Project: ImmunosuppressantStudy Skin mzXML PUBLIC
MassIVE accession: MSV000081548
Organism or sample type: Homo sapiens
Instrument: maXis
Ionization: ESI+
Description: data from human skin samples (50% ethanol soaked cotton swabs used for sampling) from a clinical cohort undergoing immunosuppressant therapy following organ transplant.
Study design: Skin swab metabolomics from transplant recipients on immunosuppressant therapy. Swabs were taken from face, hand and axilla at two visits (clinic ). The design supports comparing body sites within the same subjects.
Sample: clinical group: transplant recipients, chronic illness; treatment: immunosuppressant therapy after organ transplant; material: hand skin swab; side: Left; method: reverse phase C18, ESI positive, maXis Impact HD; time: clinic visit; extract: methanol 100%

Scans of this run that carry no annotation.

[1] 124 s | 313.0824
298.1395 <297> / 256.1343 <216> / 225.0856 <132> / 208.0409 <574> / 194.0261 <232> / 182.0263 <221> / 166.0317 <620> / 149.0050 <193> / 141.0210 <158> / 140.0166 <999>

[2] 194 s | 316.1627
223.0718 <63> / 211.0778 <83> / 191.0819 <65> / 135.0773 <81> / 134.0684 <84> / 133.0645 <516> / 108.0540 <134> / 107.0491 <999> / 106.0726 <89> / 105.0690 <350>

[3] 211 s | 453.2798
453.2813 <999> / 451.2663 <392> / 435.2685 <47> / 433.2505 <62> / 393.2175 <52> / 351.2075 <47> / 279.1498 <43> / 267.1571 <75> / 251.1299 <68> / 99.0413 <40>

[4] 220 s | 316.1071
225.0886 <128> / 211.0771 <121> / 167.1066 <121> / 147.0788 <141> / 143.1113 <106> / 139.1181 <111> / 133.0639 <543> / 108.0538 <179> / 107.0488 <999> / 105.0709 <101>

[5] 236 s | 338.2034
338.1992 <999> / 309.1466 <210> / 251.9683 <210> / 249.1491 <280> / 231.0788 <245> / 143.0611 <210> / 135.1119 <210> / 135.0749 <210> / 119.0592 <199> / 109.1028 <210>

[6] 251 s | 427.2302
427.2310 <999> / 363.2165 <168> / 191.1064 <147> / 175.1139 <142> / 163.1112 <137> / 153.0938 <139> / 151.1145 <160> / 149.0959 <152> / 119.0846 <142> / 107.0870 <168>

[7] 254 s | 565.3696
565.3676 <999> / 563.3577 <405> / 563.3121 <176> / 409.2079 <151> / 393.1711 <120> / 347.1778 <161> / 321.2271 <122> / 251.1346 <137> / 235.0928 <132> / 125.0941 <139>

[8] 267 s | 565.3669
565.3679 <999> / 563.3505 <537> / 549.2847 <105> / 449.2837 <154> / 447.2706 <109> / 251.1263 <158> / 245.1419 <109> / 230.0636 <105> / 125.0910 <113> / 97.0658 <138>

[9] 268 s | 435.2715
435.2704 <999> / 433.2554 <246> / 417.2610 <57> / 245.1390 <91> / 227.1285 <74> / 189.1095 <61> / 174.1265 <47> / 125.0944 <102> / 109.0634 <69> / 81.0688 <67>

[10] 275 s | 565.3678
565.3698 <999> / 563.3542 <570> / 465.2798 <138> / 349.1613 <102> / 293.1773 <136> / 281.1218 <187> / 251.1251 <236> / 167.0718 <149> / 159.1136 <107> / 139.1089 <142>

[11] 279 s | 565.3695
565.3699 <816> / 563.3680 <999> / 449.2807 <125> / 447.2766 <110> / 349.2069 <77> / 310.1685 <91> / 251.1242 <133> / 189.1189 <87> / 149.0992 <114> / 119.0877 <96>

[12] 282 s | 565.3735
565.3710 <791> / 563.3654 <999> / 563.2763 <168> / 447.2609 <121> / 323.1874 <101> / 251.1283 <150> / 227.1266 <107> / 178.0618 <113> / 177.0521 <103> / 123.0778 <115>

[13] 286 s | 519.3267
519.3277 <999> / 517.3160 <285> / 517.2878 <155> / 504.3630 <123> / 477.4982 <116> / 461.2953 <116> / 403.2079 <118> / 339.1451 <96> / 317.1719 <133> / 141.0911 <93>

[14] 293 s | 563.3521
563.3538 <999> / 561.3370 <337> / 503.5536 <87> / 385.2303 <92> / 245.1180 <96> / 227.1295 <113> / 222.1315 <85> / 193.1173 <102> / 161.0946 <145> / 135.0808 <92>

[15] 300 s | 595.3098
595.3075 <999> / 593.3464 <105> / 435.1971 <244> / 409.2224 <375> / 407.2039 <282> / 227.1270 <167> / 209.0770 <157> / 205.1203 <105> / 183.1017 <145> / 109.1056 <97>

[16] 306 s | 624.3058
624.3065 <122> / 622.0291 <999> / 558.0193 <50> / 540.0057 <180> / 477.9894 <70> / 437.2131 <81> / 435.1968 <80> / 413.9736 <48> / 393.9699 <50> / 209.0783 <61>

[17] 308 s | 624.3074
624.3048 <35> / 622.0293 <999> / 558.0154 <47> / 540.0049 <171> / 477.9916 <56> / 475.9963 <30> / 455.9871 <36> / 415.9727 <32> / 393.9720 <34> / 351.9594 <34>

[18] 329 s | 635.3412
635.3413 <999> / 633.3470 <97> / 475.2314 <164> / 448.2407 <136> / 447.2368 <109> / 409.2193 <164> / 250.1158 <140> / 249.1098 <452> / 228.1361 <92> / 125.0949 <144>

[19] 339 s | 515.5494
507.2968 <50> / 316.2285 <52> / 259.2819 <270> / 258.2788 <999> / 241.2745 <53> / 241.0384 <52> / 184.1533 <49> / 177.1303 <57> / 160.0997 <52> / 109.1066 <49>

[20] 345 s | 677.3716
677.3719 <999> / 515.3135 <141> / 345.1684 <98> / 335.2157 <102> / 249.1822 <141> / 227.1287 <145> / 211.0919 <102> / 184.0707 <110> / 127.1116 <179> / 119.0844 <94>

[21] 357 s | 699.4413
699.4433 <999> / 697.4321 <168> / 605.4225 <369> / 377.2054 <126> / 293.2059 <148> / 283.1453 <118> / 241.1065 <118> / 207.0976 <93> / 187.2062 <85> / 155.1147 <97>

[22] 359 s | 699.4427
699.4449 <999> / 697.4284 <205> / 695.4280 <91> / 605.4242 <235> / 583.4359 <106> / 401.2553 <87> / 227.1304 <95> / 206.1187 <93> / 193.1186 <116> / 175.1116 <85>

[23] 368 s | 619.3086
619.3109 <999> / 617.3678 <108> / 558.0120 <306> / 540.0052 <560> / 477.9926 <257> / 475.9929 <200> / 455.9821 <131> / 415.9695 <109> / 413.9789 <129> / 393.9725 <303>

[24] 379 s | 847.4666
847.4659 <999> / 845.4928 <118> / 751.5231 <122> / 591.2289 <126> / 503.2455 <116> / 502.2453 <115> / 372.3459 <132> / 227.1258 <109> / 201.1314 <113> / 184.0724 <158>

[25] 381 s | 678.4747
678.4827 <427> / 385.1762 <999> / 383.1842 <883> / 291.2287 <824> / 273.2181 <436> / 259.1705 <495> / 247.2040 <601> / 189.1127 <504> / 184.0723 <863> / 107.0883 <514>

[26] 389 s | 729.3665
729.3638 <999> / 727.4424 <73> / 633.4523 <352> / 427.2274 <205> / 343.1361 <292> / 326.1287 <81> / 325.1253 <203> / 189.0992 <66> / 127.0402 <65> / 111.0803 <65>

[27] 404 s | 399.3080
399.3076 <999> / 312.2971 <12> / 311.2841 <44> / 310.2813 <195> / 309.2783 <605> / 296.2908 <11> / 247.2527 <15> / 191.1823 <15> / 135.1240 <11> / 95.0855 <29>

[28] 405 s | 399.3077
399.3081 <999> / 311.2870 <46> / 310.2823 <247> / 309.2784 <896> / 309.2267 <18> / 175.1455 <19> / 135.1160 <23> / 123.1126 <22> / 111.1171 <19> / 95.0837 <38>

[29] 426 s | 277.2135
177.0639 <62> / 167.0550 <74> / 166.0863 <176> / 152.0665 <46> / 151.0623 <999> / 150.0518 <114> / 134.0557 <60> / 107.0738 <83>

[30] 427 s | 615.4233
615.4220 <999> / 497.3892 <111> / 317.1769 <115> / 291.2645 <72> / 289.1006 <70> / 200.0849 <66> / 184.0505 <66> / 127.1069 <72> / 111.0794 <106> / 105.0714 <65>

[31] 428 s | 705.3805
705.3821 <999> / 703.4532 <318> / 702.3838 <90> / 377.2598 <150> / 249.1046 <113> / 227.1278 <117> / 217.1467 <94> / 171.1016 <142> / 153.0923 <133> / 125.1009 <100>

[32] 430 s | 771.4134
771.4131 <999> / 769.4606 <77> / 705.3873 <81> / 441.2516 <111> / 371.1680 <139> / 353.1588 <277> / 299.3308 <77> / 253.1457 <87> / 227.1219 <77> / 173.1507 <149>

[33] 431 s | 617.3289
617.3293 <999> / 615.4200 <145> / 614.4083 <170> / 540.0115 <113> / 497.3777 <105> / 444.2424 <116> / 399.3420 <100> / 365.2001 <108> / 269.2557 <105> / 177.1170 <148>

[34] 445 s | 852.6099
852.6091 <999> / 849.6550 <20> / 849.5496 <20> / 849.4932 <17> / 310.1281 <15> / 189.1073 <21> / 174.1611 <20> / 173.1549 <32> / 117.0901 <14> / 107.0842 <15>

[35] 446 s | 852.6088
852.6089 <999> / 850.2771 <16> / 849.5864 <15> / 849.4410 <17> / 849.3617 <15> / 634.3604 <16> / 505.3387 <18> / 229.1463 <17> / 191.1101 <14> / 173.1506 <28>

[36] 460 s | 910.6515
910.6516 <999> / 907.5801 <24> / 566.3439 <20> / 523.3668 <42> / 449.3253 <34> / 381.2990 <20> / 367.3004 <19> / 309.1436 <18> / 231.2100 <19> / 173.1513 <26>

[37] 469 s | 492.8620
485.3449 <335> / 429.2840 <494> / 389.2558 <288> / 372.2482 <341> / 313.1951 <423> / 311.2211 <405> / 233.1761 <335> / 173.1559 <999> / 117.0910 <946> / 115.1110 <311>

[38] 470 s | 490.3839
486.3470 <335> / 445.3124 <323> / 369.2616 <629> / 311.2220 <411> / 233.1765 <300> / 231.1745 <294> / 173.1535 <435> / 118.0956 <276> / 117.0900 <999> / 115.1134 <329>

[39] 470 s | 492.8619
491.3220 <508> / 447.2921 <583> / 445.2962 <475> / 429.2799 <724> / 427.2972 <766> / 371.2332 <708> / 311.2237 <500> / 233.1732 <483> / 173.1506 <999> / 117.0908 <899>

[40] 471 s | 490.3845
487.3287 <322> / 445.3138 <362> / 371.2331 <433> / 255.1524 <315> / 188.0682 <315> / 174.1612 <370> / 173.1527 <999> / 167.1453 <346> / 117.0929 <850> / 115.1118 <417>

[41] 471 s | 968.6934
968.6932 <999> / 967.0494 <16> / 967.0007 <11> / 966.7379 <14> / 191.1229 <11> / 173.1529 <22> / 153.0909 <12> / 151.1145 <21> / 115.1150 <17> / 101.1012 <11>

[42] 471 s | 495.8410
495.8392 <999> / 493.3425 <89> / 371.2397 <101> / 318.2042 <94> / 251.0432 <82> / 230.1362 <96> / 187.1455 <148> / 133.0940 <92> / 105.0701 <82> / 103.0892 <87>

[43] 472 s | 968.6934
968.6932 <999> / 964.7136 <24> / 603.4168 <23> / 479.3667 <23> / 323.2074 <23> / 307.1541 <25> / 225.1065 <24> / 209.0739 <26> / 195.1028 <24> / 174.1577 <31>

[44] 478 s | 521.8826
519.3706 <818> / 505.3362 <490> / 429.2841 <523> / 427.3015 <349> / 389.2519 <329> / 371.2443 <335> / 233.1757 <322> / 174.1559 <409> / 173.1530 <677> / 117.0910 <999>

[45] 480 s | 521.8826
487.3210 <432> / 429.2826 <403> / 427.2980 <280> / 387.2711 <622> / 371.2396 <384> / 369.2592 <373> / 311.2189 <470> / 173.1537 <999> / 117.0917 <574> / 115.1115 <302>

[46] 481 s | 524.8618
524.8616 <999> / 522.5892 <29> / 503.3564 <33> / 487.3210 <35> / 485.3448 <32> / 429.2807 <54> / 389.2573 <62> / 371.2403 <30> / 173.1538 <62> / 117.0917 <35>

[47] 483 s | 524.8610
524.8600 <999> / 523.3517 <120> / 522.5906 <84> / 371.2424 <104> / 369.2501 <93> / 311.2188 <97> / 191.1766 <89> / 173.1520 <116> / 137.0564 <84> / 115.1092 <106>

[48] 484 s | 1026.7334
1026.7362 <999> / 1024.7179 <52> / 1023.7252 <50> / 1022.7800 <79> / 587.5446 <49> / 549.4012 <54> / 531.3677 <62> / 173.1534 <68> / 116.1138 <98> / 115.1160 <52>

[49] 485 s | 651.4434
651.4432 <999> / 649.4305 <344> / 477.3539 <116> / 395.2977 <130> / 395.2099 <328> / 311.2857 <135> / 307.1822 <119> / 137.1357 <103> / 136.1441 <98> / 117.0880 <161>

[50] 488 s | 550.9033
549.3758 <999> / 505.3340 <339> / 429.2842 <355> / 405.3026 <406> / 371.2373 <389> / 369.2598 <344> / 231.1939 <350> / 173.1530 <813> / 117.0910 <479> / 115.1121 <677>

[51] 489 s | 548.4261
487.3169 <255> / 447.2853 <324> / 430.2805 <251> / 341.3073 <260> / 283.2609 <306> / 231.1953 <274> / 173.1539 <999> / 137.1285 <278> / 117.0905 <766> / 115.1111 <520>

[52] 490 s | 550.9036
549.3738 <454> / 429.2833 <323> / 387.2696 <305> / 369.2619 <307> / 311.2185 <410> / 233.1747 <419> / 175.1349 <242> / 173.1534 <999> / 117.0898 <522> / 115.1124 <329>

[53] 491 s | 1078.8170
1078.8167 <502> / 291.2164 <49> / 289.2369 <79> / 233.1750 <101> / 231.1958 <278> / 175.1328 <90> / 174.1571 <81> / 173.1531 <999> / 117.0899 <164> / 115.1112 <328>

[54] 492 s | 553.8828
553.8827 <999> / 551.6314 <46> / 551.3899 <79> / 550.6285 <27> / 429.2871 <39> / 427.3047 <34> / 371.2409 <26> / 369.2622 <24> / 311.2186 <28> / 173.1522 <59>

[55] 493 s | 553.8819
553.8823 <999> / 551.6294 <74> / 551.4527 <38> / 551.3849 <40> / 550.6275 <46> / 429.2830 <51> / 387.2751 <31> / 371.2407 <36> / 369.2596 <31> / 173.1520 <64>

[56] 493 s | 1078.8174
1078.8135 <680> / 289.2369 <76> / 233.1747 <115> / 231.1941 <392> / 175.1349 <202> / 174.1575 <167> / 173.1528 <999> / 157.1213 <57> / 117.0909 <287> / 115.1106 <405>

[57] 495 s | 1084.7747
1084.7777 <999> / 1081.7750 <83> / 637.4606 <72> / 619.4661 <87> / 591.4441 <72> / 539.2908 <107> / 437.2186 <72> / 424.1961 <76> / 293.2071 <76> / 286.8398 <87>

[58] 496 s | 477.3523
477.3541 <999> / 417.3782 <61> / 306.1324 <73> / 289.1785 <48> / 241.1929 <72> / 189.0251 <48> / 163.1132 <75> / 143.1064 <48> / 115.0625 <61>

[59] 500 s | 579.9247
577.4053 <197> / 429.2803 <207> / 371.2424 <216> / 369.2589 <315> / 311.2183 <189> / 233.1731 <316> / 231.1958 <306> / 173.1528 <999> / 117.0902 <339> / 115.1108 <303>

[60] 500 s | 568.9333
429.2827 <209> / 371.2392 <229> / 369.2530 <161> / 311.2218 <279> / 310.3087 <217> / 233.1734 <306> / 231.1965 <258> / 173.1526 <999> / 117.0898 <503> / 115.1118 <342>

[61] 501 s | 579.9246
429.2800 <170> / 371.2401 <237> / 369.2592 <213> / 311.2189 <194> / 233.1735 <210> / 231.1956 <279> / 174.1561 <173> / 173.1536 <999> / 117.0915 <407> / 115.1117 <469>

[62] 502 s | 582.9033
582.9037 <999> / 487.3264 <17> / 429.2795 <36> / 387.2721 <18> / 371.2403 <27> / 369.2584 <30> / 311.2196 <34> / 173.1548 <40> / 117.0910 <18> / 115.1113 <25>

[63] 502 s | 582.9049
582.9039 <999> / 487.3247 <24> / 389.2537 <18> / 371.2407 <32> / 369.2570 <25> / 311.2182 <27> / 231.1971 <18> / 174.1579 <19> / 173.1526 <56> / 117.0917 <21>

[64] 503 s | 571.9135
545.3633 <260> / 445.3093 <327> / 429.2837 <330> / 371.2388 <356> / 369.2609 <493> / 311.2173 <300> / 233.1779 <348> / 173.1525 <999> / 117.0904 <573> / 115.1135 <391>

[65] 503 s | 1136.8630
1136.8572 <672> / 474.3656 <70> / 289.2394 <90> / 233.1735 <101> / 231.1949 <395> / 175.1330 <133> / 174.1570 <70> / 173.1526 <999> / 117.0903 <189> / 115.1110 <320>

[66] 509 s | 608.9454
429.2833 <213> / 427.3006 <198> / 369.2614 <267> / 233.1731 <295> / 231.1944 <381> / 175.1314 <196> / 174.1576 <185> / 173.1532 <999> / 117.0903 <426> / 115.1124 <506>

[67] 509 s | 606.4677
445.3147 <108> / 429.2818 <208> / 387.2689 <127> / 233.1733 <237> / 231.1955 <266> / 175.1329 <143> / 173.1538 <999> / 159.1400 <93> / 117.0895 <362> / 115.1110 <332>

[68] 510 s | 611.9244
611.9249 <999> / 487.3249 <14> / 429.2815 <29> / 371.2409 <25> / 369.2606 <25> / 312.2232 <15> / 231.1953 <18> / 174.1567 <16> / 173.1530 <86> / 117.0910 <16>

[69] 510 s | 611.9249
611.9250 <999> / 445.3126 <17> / 427.3018 <18> / 387.2714 <19> / 371.2409 <23> / 370.2654 <18> / 369.2585 <19> / 311.2187 <32> / 173.1522 <82> / 115.1124 <35>

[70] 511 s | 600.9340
429.2795 <480> / 387.2696 <307> / 371.2375 <244> / 369.2634 <298> / 311.2192 <300> / 231.1947 <243> / 175.1319 <219> / 173.1528 <999> / 117.0910 <446> / 115.1112 <373>

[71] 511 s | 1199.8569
1199.8552 <999> / 1196.9041 <72> / 1195.9055 <67> / 289.2357 <22> / 234.1786 <21> / 231.1925 <51> / 174.1551 <27> / 173.1527 <150> / 117.0897 <29> / 115.1114 <56>

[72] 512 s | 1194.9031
1194.9000 <456> / 347.2793 <77> / 289.2409 <74> / 233.1723 <74> / 231.1955 <278> / 175.1329 <164> / 174.1543 <125> / 173.1530 <999> / 117.0915 <186> / 115.1116 <293>

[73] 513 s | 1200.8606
1200.8633 <999> / 1197.9088 <25> / 1196.9099 <45> / 838.0192 <26> / 690.4670 <24> / 577.4099 <24> / 274.0910 <25> / 173.1519 <55> / 117.0898 <37> / 115.1122 <75>

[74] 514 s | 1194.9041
1194.8982 <228> / 289.2346 <144> / 249.2105 <123> / 247.1922 <98> / 233.1753 <121> / 231.1916 <228> / 173.1536 <999> / 157.1254 <94> / 117.0895 <183> / 115.1107 <355>

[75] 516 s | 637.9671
429.2831 <207> / 371.2434 <322> / 309.2755 <204> / 283.2616 <584> / 233.1723 <366> / 231.1925 <381> / 175.1317 <226> / 173.1517 <999> / 117.0920 <215> / 115.1129 <374>

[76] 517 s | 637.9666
485.3401 <171> / 429.2756 <185> / 427.3021 <168> / 371.2381 <214> / 233.1750 <185> / 231.1949 <369> / 174.1555 <187> / 173.1522 <999> / 117.0910 <569> / 115.1107 <399>

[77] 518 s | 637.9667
543.3876 <135> / 445.3092 <160> / 429.2807 <163> / 371.2387 <188> / 369.2582 <144> / 233.1723 <211> / 231.1945 <360> / 173.1532 <999> / 117.0914 <403> / 115.1114 <362>

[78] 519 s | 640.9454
640.9460 <999> / 485.3470 <19> / 445.3112 <16> / 429.2813 <25> / 371.2408 <26> / 369.2586 <18> / 311.2184 <21> / 231.1938 <29> / 173.1532 <90> / 115.1106 <29>

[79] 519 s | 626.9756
429.2820 <156> / 387.2736 <145> / 369.2586 <281> / 311.2208 <153> / 233.1760 <306> / 231.1940 <295> / 175.1319 <249> / 173.1528 <999> / 117.0906 <449> / 115.1123 <520>

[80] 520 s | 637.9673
429.2831 <178> / 387.2702 <145> / 311.2195 <146> / 233.1750 <262> / 231.1956 <283> / 175.1321 <166> / 174.1561 <164> / 173.1531 <999> / 117.0909 <424> / 115.1114 <408>

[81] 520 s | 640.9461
640.9461 <999> / 429.2822 <25> / 371.2426 <23> / 369.2628 <19> / 313.1970 <14> / 231.1966 <24> / 174.1568 <14> / 173.1530 <68> / 117.0911 <19> / 115.1104 <24>

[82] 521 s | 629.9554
487.3263 <241> / 429.2845 <252> / 371.2386 <221> / 369.2614 <313> / 311.2195 <271> / 231.1960 <276> / 175.1340 <406> / 173.1531 <999> / 117.0901 <599> / 115.1106 <421>

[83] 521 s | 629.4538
445.3166 <349> / 429.2823 <402> / 371.2399 <332> / 369.2586 <276> / 311.2191 <447> / 231.1944 <304> / 175.1339 <394> / 173.1534 <999> / 117.0906 <882> / 115.1116 <593>

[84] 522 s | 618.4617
616.4799 <456> / 559.5149 <863> / 558.0114 <611> / 540.0092 <999> / 413.9804 <553> / 351.9629 <543> / 335.1808 <660> / 334.1718 <553> / 333.1684 <941> / 317.2118 <582>

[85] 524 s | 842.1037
563.3758 <414> / 505.3312 <316> / 389.2490 <497> / 291.2169 <507> / 233.1772 <414> / 227.1985 <321> / 175.1336 <813> / 157.1211 <300> / 117.0900 <999> / 115.0769 <419>

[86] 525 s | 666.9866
487.3360 <224> / 311.2921 <231> / 283.2612 <243> / 241.2238 <251> / 233.1569 <393> / 231.1958 <370> / 175.1321 <320> / 173.1528 <999> / 117.0946 <239> / 115.1111 <397>

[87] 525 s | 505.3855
505.3856 <999> / 477.3470 <92> / 401.1961 <94> / 335.1682 <107> / 322.1673 <94> / 255.2351 <102> / 220.9612 <86> / 209.0802 <86> / 199.1119 <89> / 184.8940 <105>

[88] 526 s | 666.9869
487.3255 <176> / 429.2807 <203> / 371.2406 <224> / 313.1990 <175> / 311.2169 <181> / 233.1732 <312> / 231.1973 <272> / 173.1531 <999> / 117.0922 <383> / 115.1103 <499>

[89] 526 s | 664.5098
661.4595 <303> / 487.3212 <236> / 485.3435 <306> / 429.2837 <236> / 233.1742 <319> / 231.1945 <533> / 175.1322 <257> / 173.1529 <999> / 117.0908 <619> / 115.1116 <316>

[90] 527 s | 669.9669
669.9666 <999> / 487.3228 <32> / 429.2819 <35> / 427.3024 <28> / 387.2703 <23> / 371.2382 <27> / 369.2601 <28> / 231.1957 <43> / 173.1527 <68> / 115.1115 <59>

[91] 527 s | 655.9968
429.2819 <252> / 369.2627 <260> / 311.2210 <240> / 233.1746 <209> / 231.1911 <247> / 175.1328 <402> / 173.1535 <999> / 159.1161 <190> / 117.0907 <410> / 115.1117 <559>

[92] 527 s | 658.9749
543.3862 <213> / 487.3227 <239> / 371.2379 <234> / 369.2606 <414> / 233.1742 <279> / 174.1587 <218> / 173.1550 <999> / 117.0896 <459> / 115.1119 <473> / 115.0753 <213>

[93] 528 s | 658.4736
485.3474 <187> / 429.2822 <285> / 371.2418 <220> / 369.2593 <277> / 233.1752 <250> / 231.1962 <264> / 175.1326 <434> / 173.1533 <999> / 117.0919 <514> / 115.1112 <298>

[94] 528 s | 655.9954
429.2812 <221> / 371.2404 <291> / 369.2630 <251> / 311.2154 <217> / 233.1738 <475> / 231.1918 <329> / 175.1313 <347> / 173.1538 <999> / 117.0909 <709> / 115.1108 <572>

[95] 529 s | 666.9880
429.2830 <151> / 371.2404 <134> / 233.1737 <233> / 231.1947 <298> / 227.2009 <118> / 175.1325 <112> / 174.1566 <122> / 173.1531 <999> / 117.0904 <283> / 115.1114 <488>

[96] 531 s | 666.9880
429.2811 <205> / 387.2716 <133> / 371.2416 <141> / 369.2618 <126> / 233.1742 <200> / 231.1945 <314> / 175.1316 <231> / 173.1536 <999> / 117.0907 <394> / 115.1113 <481>

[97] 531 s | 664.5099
429.2807 <159> / 387.2709 <88> / 369.2598 <86> / 233.1748 <216> / 231.1954 <276> / 175.1323 <183> / 174.1555 <105> / 173.1532 <999> / 117.0908 <368> / 115.1114 <395>

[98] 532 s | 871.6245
621.4225 <388> / 563.3739 <218> / 447.2906 <218> / 331.2068 <227> / 291.2151 <287> / 233.1748 <693> / 175.1337 <745> / 157.1276 <254> / 117.0907 <999> / 99.0790 <369>

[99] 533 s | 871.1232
563.3774 <300> / 505.3336 <446> / 487.3205 <247> / 447.2976 <250> / 389.2503 <335> / 233.1754 <711> / 186.1213 <294> / 175.1315 <480> / 157.1242 <443> / 117.0907 <999>

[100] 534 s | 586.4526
583.4578 <90> / 412.3666 <236> / 411.3624 <999> / 331.2104 <86> / 329.2100 <74> / 305.1718 <80> / 301.1424 <147> / 227.1283 <74> / 192.0741 <68> / 135.1157 <63>
